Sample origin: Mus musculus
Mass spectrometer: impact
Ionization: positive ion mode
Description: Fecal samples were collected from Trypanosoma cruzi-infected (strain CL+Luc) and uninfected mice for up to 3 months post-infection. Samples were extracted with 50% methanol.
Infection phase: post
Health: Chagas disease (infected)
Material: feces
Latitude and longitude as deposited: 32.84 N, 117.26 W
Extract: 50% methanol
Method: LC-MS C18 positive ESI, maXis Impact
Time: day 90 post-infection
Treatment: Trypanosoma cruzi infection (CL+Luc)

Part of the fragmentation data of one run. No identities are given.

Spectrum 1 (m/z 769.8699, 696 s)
99.0860 4
117.0962 6
157.1266 4
175.1379 4
409.2720 5
417.2693 4
438.2908 5
446.2896 4
447.2918 6
467.3108 4
475.3078 4
496.3328 5
505.3401 4
533.3459 4
621.4183 4
706.4852 4
737.5034 4
769.8606 100

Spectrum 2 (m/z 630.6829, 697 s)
99.0884 3
117.0957 3
175.1347 3
373.2375 3
409.2725 6
409.7673 3
431.2806 5
438.2913 4
460.3038 4
460.8040 3
467.3119 5
489.3221 3
554.3712 3
576.3890 3
583.3925 3
595.3615 3
605.4056 3
630.6735 100

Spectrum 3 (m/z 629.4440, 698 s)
158.9693 56
173.1055 50
226.9559 46
389.2549 59
402.2649 67
432.2718 46
438.2914 78
467.3122 78
468.3063 51
483.3093 51
496.3367 69
518.3508 70
525.3522 74
525.8552 48
549.3657 54
554.3754 100
583.3929 66
583.9017 51

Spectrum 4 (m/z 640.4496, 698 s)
175.1378 51
313.2045 51
349.1848 41
371.2378 47
389.2465 44
402.2605 55
409.2757 83
438.2896 80
438.7949 46
447.2912 77
467.3097 73
496.3306 100
505.3396 48
525.3501 46
534.3450 60
583.3910 45
592.3788 69
621.4174 57

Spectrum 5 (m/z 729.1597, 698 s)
706.1523 85
706.4858 100
706.8192 62
707.1562 36
707.4895 13
707.8170 5
725.4962 52
725.8328 75
726.1675 62
726.5079 31
726.8359 9
727.1788 4
727.4739 4

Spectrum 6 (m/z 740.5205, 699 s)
117.0967 95
175.1386 63
389.2556 71
402.2644 75
409.2728 75
431.2819 100
433.2795 83
438.2932 70
447.2942 89
460.3019 72
467.3125 94
489.3211 72
496.3337 72
505.3408 62
525.3530 69
621.4212 72
679.4595 69
737.5005 98

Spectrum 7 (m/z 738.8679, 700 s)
117.0960 72
175.1379 63
375.2367 71
380.2481 63
431.2836 73
433.2821 80
438.2909 69
447.2958 86
460.3054 100
489.3242 74
491.3245 54
505.3384 77
518.3422 66
549.3649 63
563.3770 76
665.4460 65
679.4616 72
736.4993 56

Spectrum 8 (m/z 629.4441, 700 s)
158.9714 42
374.2266 41
380.2505 46
396.2473 50
402.2588 51
409.2695 64
425.2697 59
438.2900 100
447.2936 43
467.3078 50
468.3138 45
483.3062 62
496.3334 84
525.3484 64
554.3704 63
555.3701 45
570.3723 66
583.3939 43

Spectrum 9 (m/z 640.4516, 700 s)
99.0843 39
117.0966 51
175.1353 36
233.1777 49
380.2424 37
389.2518 48
409.2686 59
438.2916 68
438.7914 48
447.2966 53
467.3123 36
467.8129 78
496.3277 100
496.8346 45
505.3302 55
525.3499 63
563.3763 41
592.3798 38

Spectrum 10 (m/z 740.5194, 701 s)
117.0974 5
389.2546 4
402.2622 4
409.2712 5
431.2845 6
433.2795 4
438.2914 5
447.2957 5
460.3018 4
460.8066 5
467.3126 5
489.3255 4
496.3317 5
505.3351 4
665.4454 4
679.4593 4
737.5060 5
740.5097 100

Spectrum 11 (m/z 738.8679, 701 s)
117.0971 100
175.1374 74
409.2708 70
431.2838 69
433.2788 64
438.2953 72
447.2951 98
460.3025 93
467.3119 76
489.3229 75
491.3154 65
496.3296 75
518.3484 70
563.3803 72
679.4614 85
723.4914 74
736.4921 65
736.7417 62

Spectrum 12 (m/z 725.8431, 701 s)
380.2488 9
389.2560 6
409.2697 7
438.2932 11
447.2955 8
467.3114 10
467.8169 6
496.3338 8
505.3332 8
525.3538 8
563.3802 7
621.4196 6
679.4640 8
706.1530 19
706.4893 23
706.8208 11
707.1593 6
725.8339 100

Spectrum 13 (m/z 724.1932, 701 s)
117.0961 36
175.1378 35
380.2478 38
438.2900 48
447.2947 63
467.3109 58
496.3320 46
505.3354 37
525.3542 39
554.3759 39
563.3758 43
621.4197 36
679.4601 41
706.1531 77
706.4863 66
720.8296 67
721.1644 100
721.4941 55

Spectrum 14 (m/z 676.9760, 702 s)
89.0662 56
99.0863 63
117.0971 100
133.0902 64
175.1376 80
177.1189 68
389.2455 67
417.2683 58
432.2759 68
438.2920 65
446.2851 93
447.2887 66
475.3031 58
489.3289 59
525.3536 60
540.3545 64
621.4145 62
675.4675 80

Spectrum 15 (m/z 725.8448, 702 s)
117.0972 51
175.1373 41
380.2511 58
389.2534 44
409.2690 73
438.2904 93
447.2949 72
467.3118 82
496.3326 66
496.8343 47
505.3376 63
525.3537 59
563.3787 50
621.4205 68
679.4609 67
706.1550 96
706.4851 100
706.8196 58

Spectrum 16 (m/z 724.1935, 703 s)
117.0970 63
175.1385 63
380.2510 62
389.2532 70
409.2701 85
438.2924 80
447.2951 93
467.3109 88
496.3354 90
505.3369 84
563.3796 86
621.4185 73
679.4626 80
706.1563 100
706.4886 73
720.8276 62
721.1646 91
721.4950 74

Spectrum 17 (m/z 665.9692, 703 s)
117.0968 43
133.0916 35
226.9588 52
403.2531 35
409.2709 38
410.2602 47
439.2825 44
446.2878 32
461.3029 39
526.3428 42
533.3447 34
540.3589 36
562.3721 32
606.3965 36
620.4160 33
663.4394 45
663.9482 42
665.9625 100

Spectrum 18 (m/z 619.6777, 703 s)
380.2531 4
389.2589 4
409.2728 5
409.7774 3
431.2856 4
432.2740 3
438.2925 5
447.2938 6
461.2915 4
467.3123 6
496.3341 6
496.8268 3
519.3317 4
525.3462 3
554.3762 3
617.4136 5
617.9184 5
619.6689 100

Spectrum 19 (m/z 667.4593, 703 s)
99.0862 37
117.0981 42
158.9707 37
175.1381 45
226.9581 53
417.2703 37
438.2903 37
439.2826 39
446.2928 38
453.2922 37
475.3079 50
504.3283 36
541.3525 37
554.3663 36
577.3809 37
613.4095 44
663.9449 43
665.9569 100

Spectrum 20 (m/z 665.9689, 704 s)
117.0976 100
226.9566 79
395.2495 54
409.2711 56
417.2636 53
424.2806 48
438.2909 51
447.2929 52
468.3104 49
496.8326 53
497.3231 52
511.3367 54
525.3473 60
533.3537 59
555.3712 52
637.4153 50
663.4404 83
664.4413 49

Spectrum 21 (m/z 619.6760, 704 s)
409.2686 7
432.2781 4
438.2900 5
438.7953 4
461.2989 5
467.3134 4
467.8113 4
489.3231 4
490.3188 3
496.3360 7
496.8333 4
525.3585 7
548.3506 4
554.3793 3
563.3782 5
617.4061 5
617.9140 5
619.6682 100

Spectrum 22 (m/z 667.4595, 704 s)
117.0957 8
133.0918 5
175.1380 5
226.9584 6
403.2530 5
417.2691 7
453.2963 5
461.2928 5
467.8155 5
475.3043 6
490.3210 5
496.3339 5
505.3294 6
541.3525 5
548.3642 5
584.3867 6
665.9533 15
667.4502 100

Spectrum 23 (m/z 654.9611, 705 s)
87.0501 40
117.0971 44
388.2463 70
403.2460 47
410.2540 48
446.2888 40
475.3100 59
482.3152 41
519.3376 41
526.3414 42
533.3524 56
540.3561 41
577.3724 38
651.4499 56
652.4334 56
652.6949 100
652.9324 51
653.1879 59

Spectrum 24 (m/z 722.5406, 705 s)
117.0975 53
175.1386 53
380.2502 57
389.2530 66
409.2708 92
409.7727 37
438.2906 95
438.7923 42
447.2956 100
467.3120 94
467.8145 46
496.3347 93
505.3354 70
525.3517 63
554.3760 43
563.3782 44
621.4200 70
679.4642 70

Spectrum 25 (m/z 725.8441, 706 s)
117.0971 5
175.1380 4
380.2501 5
389.2545 5
409.2715 8
438.2914 8
438.7945 4
447.2970 8
467.3130 8
467.8170 5
496.3347 7
505.3387 7
525.3559 6
554.3757 4
563.3810 6
621.4222 6
679.4622 7
725.8357 100

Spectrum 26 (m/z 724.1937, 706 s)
117.0968 60
175.1388 55
380.2502 56
389.2544 66
409.2703 96
409.7725 41
438.2914 94
438.7950 42
447.2967 89
467.3121 100
467.8145 44
496.3332 88
505.3380 83
525.3552 69
554.3766 46
563.3787 73
621.4202 62
679.4613 81

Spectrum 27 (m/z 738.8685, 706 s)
117.0968 82
175.1382 70
389.2572 73
402.2652 92
409.2719 85
431.2854 100
433.2798 81
438.2929 95
447.2956 98
460.3089 93
467.3129 71
489.3253 100
518.3468 87
547.3682 73
621.4186 85
665.4435 76
679.4612 75
723.4926 85

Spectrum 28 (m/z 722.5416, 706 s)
117.0969 52
175.1380 46
380.2505 62
389.2539 60
409.2718 89
409.7744 46
438.2924 94
438.7936 40
447.2953 79
467.3132 100
467.8142 40
496.3330 86
505.3374 77
525.3547 72
554.3751 52
563.3777 59
621.4196 76
679.4622 79

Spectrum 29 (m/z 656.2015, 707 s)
117.0967 5
133.0899 3
417.2706 5
419.2661 3
424.2736 4
432.2731 3
439.2821 3
447.2919 4
453.3035 5
475.3041 3
475.8084 3
482.3222 4
482.8163 3
496.3323 3
519.3362 3
540.3604 5
562.3766 3
656.1933 100

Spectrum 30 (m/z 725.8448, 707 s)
117.0971 5
380.2507 5
389.2545 5
409.2712 7
438.2920 9
438.7944 4
447.2965 7
467.3130 9
467.8160 5
496.3326 8
505.3375 6
525.3547 5
525.8560 4
554.3755 4
563.3781 5
621.4202 7
679.4611 7
725.8363 100

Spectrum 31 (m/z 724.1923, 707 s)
117.0972 61
175.1387 40
380.2490 68
389.2544 79
409.2706 84
438.2923 96
438.7947 43
447.2968 92
467.3129 97
467.8144 49
496.3330 88
496.8350 45
505.3383 76
525.3534 67
554.3751 48
563.3776 63
621.4211 78
679.4620 100

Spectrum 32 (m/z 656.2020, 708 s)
133.0905 4
157.1279 3
366.2380 3
395.2579 3
402.2621 3
447.2947 4
453.2953 3
482.3178 3
511.3370 4
540.3628 5
540.8668 3
548.3608 4
562.3692 3
577.3810 3
598.4022 3
613.4109 4
653.4289 4
656.1937 100

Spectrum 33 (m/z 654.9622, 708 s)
117.0977 57
133.0920 61
175.1375 74
381.2404 57
396.2544 63
402.2627 66
417.2642 59
424.2705 71
446.2884 85
453.2936 80
461.2932 57
475.3092 58
482.3195 71
497.3232 73
504.3335 70
533.8482 71
651.4362 100
652.6880 65

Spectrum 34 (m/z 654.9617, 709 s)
117.0964 100
133.0922 58
175.1378 58
395.2573 62
403.2558 70
424.2759 80
438.2902 64
453.2956 77
460.3057 71
504.8364 59
505.3321 56
511.3381 74
519.3364 55
534.3477 59
541.3557 60
569.3796 88
651.4352 66
652.4323 65

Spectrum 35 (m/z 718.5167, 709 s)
117.0959 82
175.1386 64
186.1301 43
313.2056 40
380.2514 51
389.2539 75
409.2697 70
438.2916 84
447.2967 100
467.3131 94
496.3324 75
505.3383 88
525.3528 51
563.3793 68
621.4195 77
679.4605 68
714.9771 38
715.2264 40

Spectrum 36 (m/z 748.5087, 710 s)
725.5020 85
725.8340 100
726.1691 64
726.5037 40
726.8394 17
727.1649 5
744.8473 6
745.1749 6
745.5054 5

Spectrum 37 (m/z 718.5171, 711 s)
117.0968 72
157.1275 40
175.1375 64
233.1803 37
313.2040 34
380.2506 65
389.2552 58
409.2723 64
438.2928 79
447.2957 100
467.3121 84
496.3358 66
505.3378 80
525.3553 41
563.3787 67
621.4192 65
679.4616 61
714.9830 50

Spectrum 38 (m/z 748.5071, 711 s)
725.5020 85
725.8348 100
726.1704 76
726.5020 29
726.8373 14
727.1754 6
744.8479 7
745.1826 7
745.5207 4

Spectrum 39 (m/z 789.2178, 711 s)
117.0952 4
380.2491 3
417.2664 3
438.2943 3
446.2869 4
447.2974 4
463.2907 4
467.3114 3
475.3074 5
504.3340 5
533.3536 3
621.4202 4
679.4653 3
725.4999 4
725.8361 4
737.5048 3
753.4962 3
789.2100 100

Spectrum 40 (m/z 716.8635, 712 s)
117.0971 51
175.1386 40
380.2500 37
389.2560 56
409.2708 56
438.2930 60
447.2978 56
467.3120 60
496.3332 49
496.8353 37
505.3365 47
563.3786 38
621.4224 36
679.4604 29
714.4810 79
714.7310 100
714.9783 87
715.2340 56

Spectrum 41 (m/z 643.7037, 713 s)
89.0643 48
117.0968 72
133.0916 55
175.1404 67
389.2546 53
409.2713 70
438.2957 55
439.2824 53
453.2983 51
475.3069 55
497.3226 67
505.3327 59
547.3642 67
555.8764 47
640.4139 100
640.9187 87
641.4271 88
641.9341 55

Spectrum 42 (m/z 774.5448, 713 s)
117.0970 6
389.2553 4
395.2570 4
438.2935 4
453.2991 5
467.3150 5
482.3176 6
482.8233 4
496.3315 5
540.3618 4
563.3843 5
679.4632 4
725.5019 19
725.8354 19
726.1719 12
726.5052 6
737.5109 5
774.5348 100

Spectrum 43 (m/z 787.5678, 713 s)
99.0865 54
115.0817 51
117.0974 65
175.1409 100
233.1794 45
409.2686 46
438.2961 58
446.2892 48
463.2918 52
496.3321 61
504.3307 55
533.3558 63
649.4426 47
679.4625 56
725.5005 46
725.8389 58
740.5103 60
753.4944 50

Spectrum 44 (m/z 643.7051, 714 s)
117.0974 67
175.1382 77
409.2715 75
410.2643 54
438.2929 61
467.8123 56
475.3112 48
489.3210 54
496.3240 51
504.8379 46
518.3503 46
525.3560 60
526.3555 45
541.3502 47
570.3660 51
640.4143 100
640.9146 87
641.4202 53

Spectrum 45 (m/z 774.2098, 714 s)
117.0980 6
389.2542 6
409.2693 4
419.2662 6
424.2769 6
438.2914 6
453.2982 7
467.3128 6
482.3169 5
496.3350 5
511.3394 5
540.3610 5
563.3815 5
725.5025 14
725.8328 15
726.1699 10
737.5012 4
774.1994 100

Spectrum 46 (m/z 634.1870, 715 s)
117.0975 4
133.0916 3
158.9708 4
226.9562 9
380.2496 4
439.2872 3
446.2861 4
453.2982 4
467.3118 3
489.3244 4
504.3299 4
511.3357 4
525.3452 4
607.4045 3
630.9363 4
631.4119 7
632.4147 4
634.1795 100

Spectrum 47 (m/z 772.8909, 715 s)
99.0875 26
117.0968 56
380.2533 25
395.2549 30
409.2709 28
424.2776 31
453.2943 26
467.3162 33
482.3203 27
505.3382 28
563.3815 25
621.4243 26
725.4985 70
725.8367 100
726.1727 62
726.5023 37
737.5029 25
767.5108 26

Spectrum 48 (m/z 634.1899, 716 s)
117.0960 35
158.9678 32
226.9567 100
395.2510 31
402.2624 45
409.2727 55
431.2831 46
438.2895 48
439.2816 37
467.3077 30
475.3049 29
490.3126 32
504.3277 42
505.3392 38
547.8593 41
621.4202 36
631.4043 53
632.4115 29

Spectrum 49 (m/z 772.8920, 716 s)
117.0952 37
175.1376 36
366.2366 33
389.2533 34
409.2692 47
424.2770 39
438.2913 43
453.2952 47
467.3148 36
482.3188 43
496.3349 45
511.3356 41
535.3521 33
563.3781 34
725.4982 83
725.8341 100
726.1664 72
737.5060 36

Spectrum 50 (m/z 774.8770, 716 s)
117.0975 55
380.2491 41
395.2523 41
409.2695 48
419.2659 43
424.2750 47
438.2933 47
447.2969 37
453.2970 40
467.3128 42
482.3204 51
482.8207 35
496.3317 31
540.3559 31
725.5002 86
725.8317 100
726.1664 65
737.5023 36

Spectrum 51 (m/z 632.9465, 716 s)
158.9683 61
226.9557 100
345.2073 30
373.2265 30
431.2843 34
447.2930 31
468.3067 37
482.3185 41
490.3184 39
496.3354 33
504.3285 42
518.3433 29
525.3473 49
570.3732 29
577.8788 29
609.3760 29
630.4277 30
631.4069 67

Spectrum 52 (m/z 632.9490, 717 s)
158.9698 92
226.9558 80
389.2531 41
403.2522 54
409.2721 38
431.2789 35
438.2914 45
467.3079 50
467.8064 40
489.3221 43
490.3136 39
496.3325 40
504.3346 45
518.3401 41
554.3770 52
621.4249 35
630.6733 74
631.4067 100

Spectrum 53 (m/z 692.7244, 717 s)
99.0870 5
133.0910 6
233.1764 6
388.2409 6
417.2661 6
438.2843 6
439.2829 7
446.2878 6
453.2984 5
526.3392 6
541.3530 5
548.3586 6
570.3745 5
628.4205 5
689.2148 6
689.4564 8
689.7126 7
692.7158 100

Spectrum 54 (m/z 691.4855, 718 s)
115.0809 64
157.1289 65
226.9557 68
432.2720 62
446.2794 65
447.2892 77
461.2946 62
475.3067 63
504.3287 72
533.8524 65
554.3755 68
620.9218 59
621.4158 75
657.9385 63
688.9525 94
689.2101 81
689.4488 100
689.7114 63

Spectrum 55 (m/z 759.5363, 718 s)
117.0976 79
371.2460 67
375.2349 72
380.2506 79
402.2627 85
409.2687 90
433.2827 100
438.2938 79
447.2936 84
460.3020 88
467.3091 93
489.3242 74
496.3314 75
505.3367 67
621.4178 68
723.4877 74
737.5036 75
756.4954 67

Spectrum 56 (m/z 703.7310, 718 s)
117.0965 10
133.0925 5
175.1392 6
226.9578 13
366.2372 5
389.2481 5
409.2697 6
417.2566 5
424.2776 7
438.2901 5
446.2848 7
447.2990 5
489.8187 5
490.3162 6
592.3854 5
635.4166 5
701.8158 5
703.7220 100

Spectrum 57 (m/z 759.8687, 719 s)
117.0972 88
157.1272 63
186.1298 66
402.2646 57
409.2713 86
431.2847 96
438.2891 92
447.2978 60
460.3036 84
467.3144 66
489.3263 100
489.8288 60
518.3453 94
525.3538 92
547.3699 65
679.4645 71
723.4844 66
737.5035 68

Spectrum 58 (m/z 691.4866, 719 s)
117.0970 93
175.1411 73
177.1188 75
226.9597 83
233.1776 66
381.2461 96
461.2921 85
468.3011 77
505.3220 100
548.3539 68
562.3708 68
563.3656 68
577.3784 68
598.3912 66
671.4443 79
679.4603 74
689.2113 95
691.4808 100

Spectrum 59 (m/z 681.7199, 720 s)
117.0956 38
377.2143 38
403.2519 38
410.2584 56
453.2979 48
490.3172 37
497.3240 44
504.3272 40
519.3322 40
540.3593 42
548.3630 37
577.3731 50
657.4387 40
666.9538 46
678.2029 53
678.4641 100
678.7057 50
679.4521 68

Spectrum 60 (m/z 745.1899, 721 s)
117.0975 6
389.2515 6
409.2704 12
438.2938 11
447.2958 8
467.3126 11
496.3327 10
496.8370 5
505.3376 6
563.3767 6
621.4241 7
679.4658 6
725.4982 25
725.8318 21
726.1691 18
726.5045 9
737.5043 8
745.1802 100
